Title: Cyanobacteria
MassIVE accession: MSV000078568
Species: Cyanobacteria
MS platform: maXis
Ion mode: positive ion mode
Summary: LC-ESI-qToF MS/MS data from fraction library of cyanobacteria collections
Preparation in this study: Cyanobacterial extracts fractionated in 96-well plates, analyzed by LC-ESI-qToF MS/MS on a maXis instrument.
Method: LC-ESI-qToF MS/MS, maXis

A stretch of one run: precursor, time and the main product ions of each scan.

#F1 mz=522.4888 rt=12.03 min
1. (519.4283, 100)
2. (270.3147, 49)
3. (520.5797, 48)
4. (254.2820, 39)
5. (503.3049, 31)
6. (376.1738, 30)
7. (170.1914, 29)
8. (390.8615, 29)
9. (240.2682, 27)
10. (518.9567, 26)
11. (195.7788, 25)
12. (368.3947, 25)
13. (486.0483, 25)
14. (520.3512, 25)
15. (226.2478, 24)
16. (271.3117, 24)
17. (460.9521, 24)
18. (464.3036, 24)

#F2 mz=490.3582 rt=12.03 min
1. (226.9583, 100)
2. (488.3566, 86)
3. (487.3210, 74)
4. (240.2758, 55)
5. (361.1089, 53)
6. (122.0882, 50)
7. (242.2447, 46)
8. (261.1239, 45)
9. (242.2838, 43)
10. (270.3130, 43)
11. (337.9448, 42)
12. (488.3187, 42)
13. (149.1286, 41)
14. (357.1417, 41)
15. (385.1776, 40)
16. (288.9429, 39)
17. (153.9866, 38)
18. (165.1615, 36)

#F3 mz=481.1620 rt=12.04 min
1. (441.2915, 100)
2. (254.2853, 89)
3. (442.3074, 54)
4. (478.5388, 41)
5. (479.3228, 37)
6. (479.2550, 35)
7. (279.8219, 33)
8. (413.2082, 30)
9. (479.3937, 28)
10. (243.1128, 27)
11. (384.1979, 26)
12. (279.1931, 24)
13. (440.2711, 24)
14. (255.1673, 23)
15. (371.8633, 22)
16. (478.2790, 22)
17. (464.5302, 22)
18. (479.5433, 22)

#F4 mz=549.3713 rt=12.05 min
1. (150.1268, 100)
2. (547.3341, 91)
3. (543.2205, 78)
4. (546.4562, 74)
5. (547.5901, 73)
6. (481.2609, 67)
7. (547.2678, 61)
8. (466.6610, 60)
9. (109.0645, 58)
10. (228.9499, 56)
11. (379.9117, 53)
12. (464.5118, 52)
13. (483.3892, 52)
14. (544.0974, 52)
15. (254.2835, 49)
16. (226.9519, 47)
17. (352.8937, 47)
18. (405.3420, 46)

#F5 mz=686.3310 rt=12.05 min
1. (396.3469, 100)
2. (683.4316, 74)
3. (410.3608, 72)
4. (549.4799, 45)
5. (294.2776, 41)
6. (310.3103, 39)
7. (364.3187, 36)
8. (642.4463, 36)
9. (350.3063, 34)
10. (643.4579, 31)
11. (684.4285, 29)
12. (397.3488, 25)
13. (668.4726, 22)
14. (550.4913, 21)
15. (644.4445, 21)
16. (378.3361, 19)
17. (308.2935, 16)
18. (636.4434, 16)

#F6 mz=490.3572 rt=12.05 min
1. (488.3347, 100)
2. (487.3487, 81)
3. (488.8323, 76)
4. (487.3333, 62)
5. (123.1195, 56)
6. (242.2519, 44)
7. (214.0894, 43)
8. (226.9478, 43)
9. (488.4823, 43)
10. (353.1853, 40)
11. (487.2838, 39)
12. (361.1508, 37)
13. (413.2854, 37)
14. (488.4069, 37)
15. (221.1880, 36)
16. (392.2755, 34)
17. (445.2418, 34)
18. (481.4355, 34)

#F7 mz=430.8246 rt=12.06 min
1. (226.9520, 100)
2. (158.9671, 37)
3. (429.3195, 19)
4. (227.9557, 15)
5. (150.1268, 14)
6. (311.2953, 13)
7. (195.1279, 11)
8. (229.0343, 10)
9. (357.1946, 9)
10. (413.3784, 9)
11. (163.0025, 9)
12. (363.1618, 8)
13. (416.2561, 8)
14. (429.2468, 8)
15. (360.1531, 8)
16. (417.2515, 8)
17. (429.1726, 8)
18. (182.8165, 8)

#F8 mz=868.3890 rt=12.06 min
1. (406.1977, 100)
2. (388.1876, 31)
3. (356.1617, 27)
4. (408.1964, 26)
5. (389.1895, 20)
6. (407.2028, 18)
7. (445.3710, 18)
8. (409.2056, 11)
9. (427.3582, 9)
10. (428.3524, 9)
11. (226.9548, 9)
12. (130.0848, 9)
13. (358.1566, 8)
14. (352.2086, 7)
15. (233.1578, 7)
16. (409.3504, 7)
17. (329.2474, 7)
18. (338.1480, 7)

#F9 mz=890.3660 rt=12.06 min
1. (428.1790, 100)
2. (430.1765, 25)
3. (429.1860, 22)
4. (226.9506, 18)
5. (485.3658, 14)
6. (887.5685, 14)
7. (886.5356, 12)
8. (535.4606, 12)
9. (362.9282, 11)
10. (869.5131, 10)
11. (519.2473, 9)
12. (369.1631, 8)
13. (243.9451, 8)
14. (158.9650, 7)
15. (200.9500, 7)
16. (431.1899, 7)
17. (465.2925, 7)
18. (852.5557, 7)

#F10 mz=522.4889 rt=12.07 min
1. (270.2299, 100)
2. (520.4154, 65)
3. (271.2368, 33)
4. (268.2148, 32)
5. (519.3973, 32)
6. (503.1542, 30)
7. (320.7696, 28)
8. (501.7538, 26)
9. (519.1899, 26)
10. (463.1194, 25)
11. (312.0818, 25)
12. (170.1390, 24)
13. (520.1594, 24)
14. (293.1884, 23)
15. (492.3876, 23)
16. (337.7383, 22)
17. (446.6798, 22)
18. (255.2031, 22)

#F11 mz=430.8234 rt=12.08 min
1. (226.8812, 100)
2. (158.9120, 24)
3. (429.1881, 22)
4. (368.1181, 11)
5. (428.1173, 11)
6. (158.9487, 10)
7. (271.0685, 9)
8. (275.0168, 9)
9. (90.9497, 9)
10. (429.1422, 8)
11. (352.0974, 8)
12. (272.8828, 8)
13. (227.8833, 7)
14. (294.8542, 7)
15. (312.2013, 7)
16. (150.0780, 7)
17. (374.1563, 7)
18. (164.0207, 6)

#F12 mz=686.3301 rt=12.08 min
1. (549.3124, 100)
2. (683.2222, 81)
3. (550.3138, 53)
4. (410.2390, 40)
5. (684.2242, 30)
6. (308.1958, 26)
7. (226.8792, 20)
8. (668.2563, 17)
9. (636.2441, 17)
10. (350.1941, 17)
11. (644.2487, 16)
12. (394.2059, 14)
13. (364.2061, 13)
14. (310.2114, 11)
15. (498.0746, 11)
16. (122.0625, 11)
17. (309.2073, 11)
18. (390.2142, 11)

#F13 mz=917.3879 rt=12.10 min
1. (855.0090, 100)
2. (857.0181, 50)
3. (226.8086, 48)
4. (811.0443, 42)
5. (858.0214, 39)
6. (856.0165, 37)
7. (621.9191, 31)
8. (256.9398, 30)
9. (562.9118, 30)
10. (867.9939, 30)
11. (594.8774, 30)
12. (827.0427, 29)
13. (528.9342, 27)
14. (544.9119, 27)
15. (532.9151, 27)
16. (379.6840, 25)
17. (459.9417, 25)
18. (572.8842, 25)

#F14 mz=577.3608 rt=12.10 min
1. (575.0571, 100)
2. (574.1244, 89)
3. (282.1412, 87)
4. (441.0196, 74)
5. (575.1440, 74)
6. (536.2294, 73)
7. (575.0150, 73)
8. (370.9298, 72)
9. (457.1976, 63)
10. (575.0937, 59)
11. (183.0987, 58)
12. (242.9715, 58)
13. (322.1440, 53)
14. (492.2349, 53)
15. (334.1039, 51)
16. (574.9651, 50)
17. (285.1245, 49)
18. (557.1415, 47)

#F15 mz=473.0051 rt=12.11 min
1. (470.8121, 100)
2. (172.0073, 43)
3. (470.9949, 23)
4. (134.9221, 23)
5. (471.0407, 18)
6. (470.0307, 17)
7. (469.9983, 14)
8. (385.7045, 12)
9. (173.9975, 12)
10. (336.7053, 12)
11. (404.9546, 12)
12. (137.0471, 11)
13. (194.9820, 11)
14. (115.9791, 11)
15. (226.8123, 11)
16. (471.1528, 11)
17. (122.0214, 11)
18. (235.8885, 11)

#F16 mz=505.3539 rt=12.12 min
1. (437.0956, 100)
2. (371.0400, 81)
3. (503.1275, 78)
4. (433.1213, 60)
5. (437.2538, 53)
6. (503.1838, 52)
7. (205.0547, 49)
8. (503.2299, 44)
9. (438.0968, 43)
10. (473.3228, 36)
11. (503.2880, 36)
12. (129.9470, 34)
13. (320.7706, 34)
14. (372.0594, 34)
15. (376.0962, 34)
16. (439.0089, 34)
17. (362.8182, 33)
18. (376.9804, 33)

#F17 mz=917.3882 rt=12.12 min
1. (226.8801, 100)
2. (855.2843, 62)
3. (534.0920, 51)
4. (899.2857, 45)
5. (856.2803, 38)
6. (294.8343, 37)
7. (533.0746, 29)
8. (515.0915, 29)
9. (441.1569, 28)
10. (460.0822, 28)
11. (811.2861, 27)
12. (901.3015, 27)
13. (324.1972, 26)
14. (623.0996, 26)
15. (252.8040, 26)
16. (430.7820, 26)
17. (462.0831, 26)
18. (456.0300, 25)

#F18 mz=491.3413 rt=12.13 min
1. (489.2782, 100)
2. (242.2097, 85)
3. (270.2318, 79)
4. (158.9119, 46)
5. (456.8334, 42)
6. (484.2286, 40)
7. (226.8844, 36)
8. (365.0387, 36)
9. (173.0240, 32)
10. (355.1129, 32)
11. (444.4326, 32)
12. (413.1979, 31)
13. (242.1705, 29)
14. (270.8957, 29)
15. (488.2036, 29)
16. (318.6928, 28)
17. (487.1403, 28)
18. (488.0981, 28)

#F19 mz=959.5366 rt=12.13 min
1. (226.8779, 100)
2. (466.3897, 94)
3. (265.8833, 72)
4. (591.0678, 71)
5. (430.7786, 64)
6. (531.0690, 59)
7. (920.2932, 55)
8. (467.3972, 53)
9. (957.4713, 52)
10. (243.8712, 51)
11. (869.2739, 50)
12. (491.2840, 49)
13. (559.0793, 44)
14. (270.8945, 43)
15. (552.1410, 43)
16. (870.2918, 43)
17. (294.8485, 42)
18. (955.2479, 42)

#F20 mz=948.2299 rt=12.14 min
1. (226.8807, 100)
2. (467.3900, 88)
3. (536.3095, 75)
4. (505.3059, 72)
5. (535.3065, 69)
6. (430.7770, 60)
7. (946.2007, 56)
8. (945.2606, 53)
9. (374.8278, 51)
10. (461.0405, 51)
11. (136.0699, 48)
12. (149.0899, 48)
13. (466.4058, 46)
14. (610.9656, 46)
15. (946.2751, 46)
16. (218.0884, 45)
17. (249.0298, 45)
18. (434.1465, 45)

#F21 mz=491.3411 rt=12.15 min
1. (489.4280, 100)
2. (242.2886, 30)
3. (488.3463, 22)
4. (425.1352, 22)
5. (489.3665, 17)
6. (128.1203, 14)
7. (158.9683, 14)
8. (450.7780, 14)
9. (177.1123, 14)
10. (415.2634, 14)
11. (256.2695, 13)
12. (369.6884, 13)
13. (215.7940, 12)
14. (489.1043, 12)
15. (423.1966, 12)
16. (270.3223, 11)
17. (409.1424, 11)
18. (475.3044, 11)

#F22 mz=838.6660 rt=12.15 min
1. (226.9516, 100)
2. (430.9189, 29)
3. (362.9251, 28)
4. (702.8680, 26)
5. (566.8860, 21)
6. (836.5897, 21)
7. (158.9633, 15)
8. (634.8718, 15)
9. (297.0133, 14)
10. (659.0811, 14)
11. (421.2216, 13)
12. (498.8929, 12)
13. (589.2891, 12)
14. (291.1946, 11)
15. (772.4691, 11)
16. (226.1170, 11)
17. (822.7709, 11)
18. (184.0839, 10)

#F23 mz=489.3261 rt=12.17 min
1. (487.1709, 100)
2. (487.2062, 76)
3. (265.8790, 40)
4. (421.1010, 39)
5. (216.8569, 31)
6. (226.8798, 30)
7. (487.2706, 27)
8. (134.9600, 25)
9. (232.0607, 24)
10. (231.0495, 24)
11. (284.8145, 23)
12. (270.8997, 22)
13. (486.1406, 22)
14. (268.8755, 21)
15. (129.9464, 20)
16. (373.7938, 20)
17. (217.0152, 20)
18. (271.0725, 20)

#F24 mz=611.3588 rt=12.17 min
1. (609.1723, 100)
2. (608.3342, 59)
3. (406.8139, 58)
4. (541.2431, 52)
5. (226.8783, 51)
6. (609.2556, 50)
7. (274.0519, 49)
8. (608.8986, 45)
9. (472.9915, 45)
10. (609.2046, 45)
11. (122.0589, 44)
12. (609.7566, 44)
13. (270.8977, 41)
14. (420.8710, 40)
15. (609.4500, 40)
16. (185.0217, 39)
17. (592.1971, 39)
18. (415.1190, 38)

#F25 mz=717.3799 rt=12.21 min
1. (226.8822, 100)
2. (447.7599, 93)
3. (715.3279, 56)
4. (430.7800, 52)
5. (158.9143, 51)
6. (362.8180, 46)
7. (513.2604, 44)
8. (715.1997, 39)
9. (650.2535, 39)
10. (715.4341, 38)
11. (186.0837, 37)
12. (391.1427, 34)
13. (317.1252, 34)
14. (551.0903, 34)
15. (675.3361, 34)
16. (264.2230, 33)
17. (383.1407, 32)
18. (551.1744, 32)

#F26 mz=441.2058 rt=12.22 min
1. (438.1022, 100)
2. (438.3703, 58)
3. (438.3220, 46)
4. (174.9823, 45)
5. (187.1683, 45)
6. (223.0353, 41)
7. (305.0952, 39)
8. (111.0828, 36)
9. (359.0236, 36)
10. (371.1372, 35)
11. (127.0714, 34)
12. (200.1162, 33)
13. (375.1482, 33)
14. (438.6678, 33)
15. (439.1047, 33)
16. (139.0280, 32)
17. (168.9422, 29)
18. (190.9657, 28)

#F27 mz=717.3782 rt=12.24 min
1. (515.5750, 100)
2. (362.6981, 82)
3. (226.8132, 81)
4. (714.9863, 66)
5. (158.8658, 48)
6. (715.1200, 44)
7. (379.6766, 43)
8. (583.5218, 39)
9. (651.4724, 37)
10. (90.9219, 36)
11. (513.1118, 34)
12. (713.4655, 33)
13. (308.7865, 31)
14. (698.0281, 31)
15. (256.0825, 30)
16. (408.9500, 30)
17. (468.2494, 30)
18. (217.0624, 30)

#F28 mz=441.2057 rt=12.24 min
1. (438.9814, 100)
2. (370.9309, 84)
3. (370.9587, 64)
4. (437.9665, 46)
5. (189.0507, 43)
6. (244.9585, 43)
7. (202.9635, 42)
8. (347.0098, 41)
9. (172.0176, 40)
10. (155.0245, 39)
11. (396.1497, 39)
12. (438.2317, 39)
13. (303.7938, 37)
14. (158.8676, 34)
15. (197.8044, 34)
16. (133.0209, 33)
17. (150.0346, 33)
18. (388.9367, 33)

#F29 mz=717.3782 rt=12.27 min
1. (226.8139, 100)
2. (715.1044, 100)
3. (387.9537, 54)
4. (243.7901, 51)
5. (513.1047, 50)
6. (362.7036, 38)
7. (714.9785, 38)
8. (714.3608, 36)
9. (158.8684, 34)
10. (388.9546, 34)
11. (379.6768, 34)
12. (714.0267, 32)
13. (714.1591, 32)
14. (583.5154, 30)
15. (175.8443, 29)
16. (482.5894, 28)
17. (566.5440, 28)
18. (715.3423, 28)

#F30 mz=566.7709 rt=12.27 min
1. (565.1331, 100)
2. (563.1375, 86)
3. (226.8118, 70)
4. (362.7030, 66)
5. (430.6516, 43)
6. (158.8659, 26)
7. (282.1358, 24)
8. (564.1443, 23)
9. (294.7568, 22)
10. (564.2565, 21)
11. (520.2593, 17)
12. (478.2241, 16)
13. (563.9506, 15)
14. (564.0670, 14)
15. (563.0759, 14)
16. (564.9693, 14)
17. (269.1414, 11)
18. (428.0070, 11)

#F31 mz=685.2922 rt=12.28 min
1. (683.0116, 100)
2. (410.1040, 28)
3. (226.8092, 26)
4. (322.0457, 16)
5. (216.7927, 15)
6. (683.1057, 14)
7. (602.1369, 14)
8. (603.1550, 13)
9. (144.0122, 12)
10. (279.1014, 12)
11. (322.1242, 12)
12. (682.0096, 12)
13. (682.9280, 12)
14. (683.4249, 12)
15. (260.9525, 11)
16. (263.0728, 11)
17. (164.9885, 10)
18. (311.1035, 10)

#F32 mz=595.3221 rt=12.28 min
1. (559.1254, 100)
2. (158.8675, 45)
3. (538.2705, 36)
4. (593.0085, 34)
5. (362.7003, 34)
6. (526.0037, 30)
7. (560.1299, 30)
8. (254.1283, 29)
9. (593.1019, 28)
10. (524.9587, 27)
11. (314.1688, 27)
12. (508.9565, 26)
13. (432.9850, 26)
14. (362.7301, 24)
15. (462.6653, 22)
16. (210.9595, 21)
17. (252.7221, 21)
18. (320.8009, 20)

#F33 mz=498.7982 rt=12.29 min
1. (226.8105, 100)
2. (495.2631, 65)
3. (496.2647, 50)
4. (362.7018, 24)
5. (158.8668, 16)
6. (294.7585, 14)
7. (455.0349, 12)
8. (497.2504, 11)
9. (497.0060, 10)
10. (495.1654, 10)
11. (496.9414, 8)
12. (208.9237, 7)
13. (123.0412, 7)
14. (282.1381, 7)
15. (475.7681, 6)
16. (99.0237, 6)
17. (363.6969, 6)
18. (496.5164, 6)

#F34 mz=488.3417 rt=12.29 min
1. (484.9862, 100)
2. (433.1702, 51)
3. (230.9439, 40)
4. (486.5070, 38)
5. (486.0102, 36)
6. (485.9173, 35)
7. (485.0660, 35)
8. (414.7338, 34)
9. (330.9665, 33)
10. (336.9323, 33)
11. (282.1431, 32)
12. (353.8758, 31)
13. (485.4779, 31)
14. (197.8485, 29)
15. (451.1735, 29)
16. (152.0634, 28)
17. (448.7093, 28)
18. (453.1662, 28)

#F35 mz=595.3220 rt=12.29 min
1. (524.9561, 100)
2. (559.1168, 45)
3. (593.1016, 34)
4. (226.8103, 32)
5. (528.9901, 29)
6. (592.1619, 29)
7. (129.9091, 29)
8. (184.7745, 28)
9. (259.0732, 28)
10. (310.1397, 27)
11. (456.9474, 26)
12. (401.6855, 26)
13. (441.0557, 26)
14. (158.8683, 25)
15. (269.0067, 25)
16. (299.0126, 25)
17. (123.8657, 24)
18. (591.1627, 24)

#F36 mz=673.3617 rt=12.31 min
1. (226.8112, 100)
2. (559.1212, 69)
3. (669.5470, 57)
4. (265.8003, 45)
5. (560.1193, 40)
6. (670.9782, 36)
7. (671.1008, 35)
8. (537.5748, 34)
9. (595.0849, 34)
10. (670.0837, 34)
11. (253.9870, 32)
12. (671.1608, 31)
13. (401.9928, 30)
14. (670.1275, 30)
15. (614.5247, 28)
16. (670.6595, 28)
17. (237.0108, 27)
18. (547.0625, 27)

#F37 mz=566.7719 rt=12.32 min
1. (226.8095, 100)
2. (565.1271, 73)
3. (158.8654, 48)
4. (362.6994, 42)
5. (563.1414, 37)
6. (563.1339, 31)
7. (294.7575, 24)
8. (564.2523, 17)
9. (282.1468, 16)
10. (565.0066, 15)
11. (363.7209, 15)
12. (511.2489, 15)
13. (565.0433, 14)
14. (564.0754, 13)
15. (562.9491, 12)
16. (563.9521, 12)
17. (564.9677, 11)
18. (565.0759, 11)

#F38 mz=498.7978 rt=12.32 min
1. (226.8106, 100)
2. (495.2574, 83)
3. (496.2592, 43)
4. (496.0235, 19)
5. (362.6999, 19)
6. (158.8683, 18)
7. (454.8464, 16)
8. (497.0111, 14)
9. (497.0786, 12)
10. (496.0783, 11)
11. (497.2369, 10)
12. (455.0340, 10)
13. (495.3686, 10)
14. (495.0420, 9)
15. (362.7503, 9)
16. (495.9739, 9)
17. (365.6585, 9)
18. (496.5164, 9)

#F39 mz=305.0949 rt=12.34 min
1. (302.9555, 100)
2. (95.1253, 97)
3. (166.8791, 97)
4. (302.9055, 97)
5. (216.9735, 95)

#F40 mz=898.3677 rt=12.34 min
1. (660.8873, 100)
2. (336.0803, 93)
3. (574.9105, 69)
4. (880.0002, 48)
5. (624.9111, 36)
6. (661.8947, 34)
7. (881.9963, 32)
8. (337.0841, 27)
9. (880.9998, 25)
10. (883.0054, 24)
11. (514.9215, 22)
12. (519.9186, 21)
13. (376.0532, 21)
14. (466.2478, 21)
15. (496.0674, 21)
16. (226.8093, 19)
17. (275.9875, 18)
18. (847.9887, 17)

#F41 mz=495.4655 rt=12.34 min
1. (226.8089, 100)
2. (492.1580, 79)
3. (493.1619, 25)
4. (158.8662, 24)
5. (362.7001, 14)
6. (455.0237, 14)
7. (242.9315, 12)
8. (294.7585, 12)
9. (465.0157, 12)
10. (455.0568, 11)
11. (319.9521, 11)
12. (242.1324, 10)
13. (456.5518, 10)
14. (227.8163, 10)
15. (270.1482, 10)
16. (457.0559, 10)
17. (491.1592, 10)
18. (260.8148, 9)

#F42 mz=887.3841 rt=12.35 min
1. (466.2443, 100)
2. (467.2484, 50)
3. (885.0059, 49)
4. (226.8073, 34)
5. (828.0292, 18)
6. (827.0427, 14)
7. (322.0751, 13)
8. (362.7085, 13)
9. (532.9250, 13)
10. (158.8658, 13)
11. (884.0589, 13)
12. (455.0610, 12)
13. (475.1128, 12)
14. (514.9308, 12)
15. (479.0671, 11)
16. (366.0782, 11)
17. (592.8910, 11)
18. (270.8127, 11)

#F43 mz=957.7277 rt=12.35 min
1. (490.1543, 100)
2. (491.1560, 45)
3. (494.2591, 19)
4. (226.8105, 11)
5. (158.8655, 8)
6. (590.8865, 7)
7. (362.7042, 7)
8. (522.2733, 6)
9. (955.0031, 6)
10. (492.1660, 6)
11. (903.9880, 6)
12. (954.3378, 6)
13. (869.0157, 5)
14. (707.3065, 5)
15. (955.9546, 5)
16. (112.0041, 5)
17. (467.2387, 5)
18. (532.1287, 5)

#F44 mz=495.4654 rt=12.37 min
1. (226.8089, 100)
2. (492.1569, 64)
3. (158.8668, 35)
4. (362.7009, 27)
5. (493.1565, 24)
6. (492.9998, 24)
7. (476.1897, 20)
8. (270.1500, 20)
9. (427.0057, 16)
10. (454.8267, 15)
11. (492.2352, 14)
12. (150.0339, 13)
13. (155.9815, 13)
14. (481.8142, 12)
15. (430.6524, 12)
16. (224.0992, 11)
17. (256.1356, 11)
18. (284.1147, 11)

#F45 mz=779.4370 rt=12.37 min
1. (565.0539, 100)
2. (566.0616, 74)
3. (198.9316, 64)
4. (226.8093, 42)
5. (777.0773, 33)
6. (466.2410, 27)
7. (367.1345, 20)
8. (775.0660, 19)
9. (237.0352, 17)
10. (175.9582, 17)
11. (760.3596, 17)
12. (775.4057, 17)
13. (724.2529, 16)
14. (199.9364, 16)
15. (776.3980, 16)
16. (244.7987, 16)
17. (254.9049, 16)
18. (583.5518, 16)

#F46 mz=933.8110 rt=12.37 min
1. (466.2464, 100)
2. (467.2482, 32)
3. (226.8089, 17)
4. (468.2513, 13)
5. (490.1572, 9)
6. (702.4216, 8)
7. (494.2427, 8)
8. (574.9082, 8)
9. (311.1021, 7)
10. (522.2692, 7)
11. (362.7044, 7)
12. (243.7912, 6)
13. (931.9501, 6)
14. (491.1582, 6)
15. (305.9461, 6)
16. (468.1828, 6)
17. (469.1863, 6)
18. (376.0995, 5)

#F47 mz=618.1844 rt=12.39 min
1. (332.8581, 100)
2. (314.8620, 87)
3. (520.8953, 86)
4. (576.9265, 77)
5. (334.8564, 52)
6. (578.9227, 52)
7. (316.8566, 50)
8. (521.8992, 35)
9. (522.8962, 32)
10. (577.9288, 31)
11. (333.8613, 20)
12. (315.8623, 17)
13. (579.9279, 16)
14. (523.8972, 9)
15. (150.0343, 8)
16. (561.8975, 7)
17. (335.8600, 6)
18. (298.8365, 6)

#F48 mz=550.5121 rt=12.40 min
1. (282.1388, 100)
2. (480.9579, 79)
3. (130.0739, 73)
4. (548.2497, 60)
5. (283.1419, 59)
6. (464.2251, 53)
7. (483.6866, 52)
8. (226.8108, 48)
9. (502.9320, 48)
10. (376.1707, 46)
11. (520.8873, 46)
12. (318.9689, 45)
13. (547.2505, 45)
14. (548.1296, 45)
15. (210.8275, 43)
16. (214.9230, 43)
17. (466.2480, 43)
18. (178.8986, 43)

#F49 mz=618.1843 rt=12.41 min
1. (314.8594, 100)
2. (520.8978, 87)
3. (332.8580, 79)
4. (576.9238, 71)
5. (578.9214, 59)
6. (522.8953, 59)
7. (334.8545, 57)
8. (577.9338, 51)
9. (316.8577, 47)
10. (521.9008, 26)
11. (333.8640, 20)
12. (579.9227, 19)
13. (226.8053, 17)
14. (523.8939, 15)
15. (286.9301, 14)
16. (547.1702, 10)
17. (296.9230, 9)
18. (585.0540, 9)

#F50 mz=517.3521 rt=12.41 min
1. (226.8060, 100)
2. (515.0293, 82)
3. (243.7874, 58)
4. (362.7008, 52)
5. (311.7255, 41)
6. (241.1228, 37)
7. (379.6722, 37)
8. (122.0187, 35)
9. (90.9210, 34)
10. (135.0302, 30)
11. (128.0670, 29)
12. (441.0365, 29)
13. (141.0769, 29)
14. (500.0612, 26)
15. (175.8438, 26)
16. (514.8708, 26)
17. (380.7104, 25)
18. (382.7705, 25)

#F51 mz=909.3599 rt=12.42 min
1. (905.0016, 100)
2. (662.8936, 55)
3. (575.9068, 38)
4. (906.0034, 38)
5. (661.8886, 35)
6. (576.9071, 25)
7. (903.9996, 24)
8. (574.9039, 17)
9. (515.9227, 16)
10. (473.9414, 15)
11. (514.9183, 13)
12. (663.8882, 13)
13. (226.8079, 13)
14. (660.8890, 12)
15. (548.9271, 11)
16. (907.0008, 10)
17. (459.9382, 9)
18. (516.9272, 8)

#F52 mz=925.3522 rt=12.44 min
1. (682.8536, 100)
2. (683.8580, 55)
3. (596.8789, 35)
4. (226.8063, 22)
5. (538.9036, 17)
6. (906.9645, 17)
7. (907.9664, 17)
8. (922.0020, 14)
9. (681.8720, 13)
10. (526.8771, 13)
11. (597.8745, 13)
12. (522.2723, 11)
13. (921.4338, 10)
14. (684.8557, 10)
15. (681.8372, 9)
16. (541.8875, 9)
17. (908.9791, 9)
18. (859.0124, 9)

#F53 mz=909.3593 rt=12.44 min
1. (905.0023, 100)
2. (575.9048, 62)
3. (662.8936, 57)
4. (661.8885, 54)
5. (905.9982, 44)
6. (576.9073, 39)
7. (903.9963, 21)
8. (663.8937, 20)
9. (574.9066, 20)
10. (226.8094, 18)
11. (516.9287, 18)
12. (515.9218, 18)
13. (660.8854, 17)
14. (906.9999, 15)
15. (472.9400, 13)
16. (514.9211, 11)
17. (474.9557, 10)
18. (494.2573, 9)

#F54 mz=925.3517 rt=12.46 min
1. (682.8557, 100)
2. (683.8568, 63)
3. (596.8752, 42)
4. (922.0067, 40)
5. (923.0079, 30)
6. (538.9008, 18)
7. (226.8087, 17)
8. (684.8545, 16)
9. (681.8463, 14)
10. (656.8530, 12)
11. (906.9602, 11)
12. (597.8702, 10)
13. (541.8915, 10)
14. (526.8647, 10)
15. (494.2583, 9)
16. (787.3351, 9)
17. (360.0968, 8)
18. (907.9616, 8)

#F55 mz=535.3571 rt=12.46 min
1. (226.8087, 100)
2. (532.5235, 79)
3. (122.0186, 69)
4. (265.7924, 63)
5. (532.0549, 61)
6. (533.1324, 56)
7. (198.9737, 50)
8. (334.7682, 48)
9. (471.4962, 47)
10. (532.9918, 47)
11. (294.7500, 46)
12. (481.1523, 45)
13. (532.2088, 45)
14. (158.0146, 44)
15. (215.0396, 43)
16. (532.0195, 42)
17. (468.9854, 41)
18. (254.1251, 41)

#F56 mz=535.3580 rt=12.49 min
1. (453.4992, 100)
2. (532.5317, 75)
3. (226.8079, 70)
4. (497.9970, 67)
5. (533.0204, 63)
6. (533.1385, 63)
7. (532.1422, 61)
8. (532.9148, 61)
9. (107.9024, 59)
10. (284.1597, 59)
11. (347.0653, 59)
12. (122.0229, 58)
13. (307.0028, 58)
14. (158.8636, 56)
15. (515.9811, 54)
16. (465.5061, 53)
17. (469.0152, 53)
18. (531.8132, 50)

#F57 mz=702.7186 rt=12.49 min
1. (226.8091, 100)
2. (158.8642, 46)
3. (498.5886, 32)
4. (566.5350, 30)
5. (700.0767, 25)
6. (362.6997, 24)
7. (701.0805, 24)
8. (443.9927, 21)
9. (265.7990, 20)
10. (701.1292, 19)
11. (634.4719, 18)
12. (700.9657, 17)
13. (568.5697, 16)
14. (699.5403, 16)
15. (216.7892, 15)
16. (632.9351, 14)
17. (228.8670, 13)
18. (364.7030, 13)

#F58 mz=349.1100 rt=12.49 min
1. (170.0073, 100)
2. (176.8766, 78)
3. (347.0352, 74)
4. (160.0298, 71)
5. (308.0739, 69)
6. (346.9081, 64)
7. (66.0035, 62)
8. (346.9641, 50)

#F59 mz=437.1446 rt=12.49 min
1. (434.0154, 100)
2. (370.9261, 83)
3. (435.0126, 76)
4. (252.7176, 73)
5. (434.9420, 33)
6. (371.9376, 28)
7. (232.8337, 28)
8. (355.9421, 24)
9. (216.7875, 24)
10. (320.6550, 24)
11. (286.9702, 23)
12. (302.7788, 23)
13. (300.9849, 21)
14. (434.8802, 20)
15. (258.9529, 20)
16. (238.8942, 19)
17. (158.8635, 16)

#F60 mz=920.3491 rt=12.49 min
1. (682.8532, 100)
2. (683.8517, 37)
3. (904.0042, 31)
4. (906.9655, 30)
5. (596.8679, 29)
6. (226.8067, 28)
7. (538.9023, 26)
8. (905.0150, 25)
9. (681.8528, 25)
10. (360.0987, 22)
11. (584.8919, 15)
12. (650.8578, 14)
13. (362.6965, 13)
14. (916.9980, 13)
15. (378.1020, 11)
16. (515.5728, 11)
17. (906.0099, 11)
18. (884.9897, 11)

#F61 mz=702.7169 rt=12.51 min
1. (226.8089, 100)
2. (362.6987, 77)
3. (498.5891, 70)
4. (158.8631, 69)
5. (566.5328, 39)
6. (700.9512, 22)
7. (699.9879, 21)
8. (227.8077, 18)
9. (499.5816, 17)
10. (466.2342, 15)
11. (294.7518, 15)
12. (396.1080, 14)
13. (700.1175, 13)
14. (268.7990, 12)
15. (363.7003, 12)
16. (699.0504, 12)
17. (700.0607, 12)
18. (298.7866, 11)

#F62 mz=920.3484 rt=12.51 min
1. (682.8533, 100)
2. (904.0164, 57)
3. (905.0162, 38)
4. (360.1001, 37)
5. (906.0141, 33)
6. (361.1107, 25)
7. (683.8535, 25)
8. (226.8089, 23)
9. (596.8733, 20)
10. (681.8547, 17)
11. (906.9682, 17)
12. (538.9005, 15)
13. (597.8676, 15)
14. (917.9630, 14)
15. (650.8582, 13)
16. (872.0109, 13)
17. (460.0997, 12)
18. (500.9070, 11)
